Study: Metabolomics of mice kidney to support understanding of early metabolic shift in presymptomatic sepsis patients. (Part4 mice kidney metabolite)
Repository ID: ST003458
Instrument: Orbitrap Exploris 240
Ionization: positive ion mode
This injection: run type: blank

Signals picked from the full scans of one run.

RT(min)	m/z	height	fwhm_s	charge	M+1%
10.66	177.112	5.7e4	5	-	-
10.67	749.464	1.4e5	6	2	94
10.67	559.289	7.4e4	3	-	-
10.67	291.195	6.3e4	10	-	-
10.69	457.350	1.0e5	4	-	-
10.69	593.598	7.6e4	20	-	-
10.69	127.075	6.7e4	6	-	-
10.70	149.961	1.3e5	7	-	-
10.70	225.185	8.6e4	14	-	-
10.70	213.160	8.2e4	16	-	-
10.70	136.990	7.8e4	18	-	-
10.70	300.290	7.8e4	36	-	-
10.70	89.964	7.2e4	55	-	-
10.70	632.277	6.6e4	11	-	-
10.70	361.222	5.9e4	12	-	-
10.71	732.547	2.4e5	5	1	38
10.71	727.451	2.1e5	5	2	85
10.71	261.221	1.7e5	7	-	-
10.71	521.773	1.0e5	5	-	-
10.71	350.947	8.2e4	40	-	-
10.71	197.154	7.9e4	28	-	-
10.71	193.122	7.7e4	32	-	-
10.71	225.110	7.4e4	13	-	-
10.71	218.211	6.1e4	8	-	-
10.72	688.521	3.7e5	6	1	35
10.72	257.248	9.2e4	45	-	-
10.72	359.243	7.6e4	9	-	-
10.72	315.134	7.3e4	7	-	-
10.72	489.315	7.3e4	7	-	-
10.72	229.143	6.2e4	7	-	-
10.73	401.338	1.8e5	5	-	-
10.73	695.500	7.0e4	11	-	-
10.73	139.075	6.8e4	18	-	-
10.73	571.429	6.6e4	9	-	-
10.73	336.311	6.3e4	7	-	-
10.73	308.280	6.1e4	9	-	-
10.74	705.438	3.5e5	5	2	74
10.74	645.498	1.7e5	6	-	-
10.74	88.022	7.5e4	32	-	-
10.74	135.117	7.4e4	24	-	-
